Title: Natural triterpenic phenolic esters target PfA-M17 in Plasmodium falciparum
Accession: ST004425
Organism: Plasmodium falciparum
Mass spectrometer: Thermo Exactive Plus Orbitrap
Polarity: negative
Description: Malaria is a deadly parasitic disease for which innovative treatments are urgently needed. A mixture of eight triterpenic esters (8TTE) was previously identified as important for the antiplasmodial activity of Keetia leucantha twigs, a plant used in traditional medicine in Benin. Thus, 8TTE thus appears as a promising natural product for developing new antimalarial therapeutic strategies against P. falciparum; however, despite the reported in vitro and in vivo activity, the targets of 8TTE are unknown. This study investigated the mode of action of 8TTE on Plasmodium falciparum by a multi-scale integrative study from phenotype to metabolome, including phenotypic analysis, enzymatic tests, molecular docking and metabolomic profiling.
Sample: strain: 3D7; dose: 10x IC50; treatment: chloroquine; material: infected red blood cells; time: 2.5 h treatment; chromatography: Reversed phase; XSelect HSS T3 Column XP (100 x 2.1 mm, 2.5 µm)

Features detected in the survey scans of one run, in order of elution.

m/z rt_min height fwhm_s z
355.296 21.19 3.7e6 6 1
430.280 21.19 1.9e6 5 1
433.307 21.19 1.1e6 6 1
414.285 21.19 6.8e5 16 1
311.222 21.19 4.3e5 5 -
443.384 21.20 1.3e6 6 1
428.337 21.20 6.1e5 5 1
376.261 21.22 1.7e6 5 1
493.327 21.22 5.4e5 6 1
340.285 21.22 4.9e5 6 -
486.390 21.23 1.1e6 25 1
359.291 21.23 6.2e5 8 1
495.379 21.23 6.0e5 7 1
297.242 21.23 5.8e5 6 1
443.303 21.24 1.2e6 6 1
399.358 21.24 1.2e6 5 1
776.551 21.24 4.3e5 60 -
393.312 21.25 7.8e5 10 1
470.358 21.27 7.3e5 7 1
337.205 21.27 5.2e5 5 -
465.332 21.28 2.8e6 5 1
378.337 21.28 1.1e6 6 1
368.279 21.28 6.9e5 13 -
457.400 21.28 6.7e5 8 1
414.313 21.28 5.1e5 5 -
836.534 21.28 4.8e5 90 -
747.516 21.30 4.7e6 57 1
319.227 21.30 2.9e6 8 1
399.285 21.30 1.7e6 6 1
775.547 21.30 8.6e5 61 -
672.186 21.30 8.1e5 11 1
407.267 21.30 6.3e5 5 -
790.123 21.30 5.8e5 11 1
630.176 21.30 5.6e5 8 1
481.399 21.31 1.8e6 7 1
404.304 21.31 1.4e6 5 -
428.348 21.31 1.4e6 5 1
431.311 21.31 1.4e6 6 1
384.253 21.31 9.1e5 5 1
368.327 21.31 5.4e5 5 1
644.191 21.31 5.0e5 8 1
406.301 21.31 4.2e5 5 -
425.301 21.32 2.2e6 6 1
339.199 21.33 5.6e5 7 -
475.391 21.34 4.7e6 7 1
474.394 21.34 1.2e6 7 -
290.175 21.34 4.4e5 5 -
407.327 21.35 2.9e6 6 1
526.457 21.35 2.1e6 16 1
519.397 21.35 6.1e5 6 1
439.353 21.35 5.5e5 6 1
827.754 21.35 4.2e5 5 1
306.243 21.36 4.7e5 5 1
397.306 21.37 4.7e6 7 1
272.222 21.37 3.0e6 5 1
423.321 21.37 2.9e6 7 1
373.262 21.37 5.3e5 7 1
412.317 21.38 8.7e5 5 1
495.342 21.39 1.3e6 6 1
337.285 21.40 2.3e6 11 1
469.436 21.40 1.8e6 7 1
340.248 21.40 5.1e5 7 -
483.271 21.40 4.5e5 5 1
769.676 21.41 2.3e6 5 1
401.337 21.41 1.1e6 6 1
411.359 21.41 8.4e5 7 1
417.330 21.41 6.8e5 6 1
342.264 21.41 5.0e5 6 -
357.311 21.42 1.8e6 6 1
397.342 21.42 5.6e5 6 1
415.329 21.42 5.1e5 5 -
432.383 21.43 1.5e6 7 1
443.347 21.44 3.6e6 5 1
582.447 21.44 2.7e6 6 1
418.290 21.44 1.1e6 6 1
473.321 21.44 7.9e5 5 1
445.327 21.44 6.2e5 9 1
528.473 21.44 5.3e5 6 1
529.384 21.44 4.6e5 7 1
297.254 21.44 4.5e5 6 -
339.300 21.44 4.3e5 11 -
401.301 21.46 3.8e6 7 1
481.363 21.46 7.6e5 12 1
468.379 21.47 7.6e5 8 -
640.525 21.48 6.0e5 5 1
386.290 21.48 4.8e5 6 -
423.358 21.49 4.3e5 6 1
383.290 21.51 6.9e5 7 1
851.754 21.51 4.6e5 3 1
488.410 21.52 3.5e6 5 -
855.785 21.52 3.0e6 4 1
533.413 21.52 1.4e6 6 1
346.239 21.52 1.2e6 5 1
532.417 21.52 6.8e5 6 -
503.422 21.52 6.8e5 5 1
459.334 21.52 5.3e5 5 -
286.238 21.54 1.1e6 6 1
427.407 21.56 4.3e5 6 -
281.248 21.57 2.3e6 8 1
354.264 21.57 6.3e5 10 -
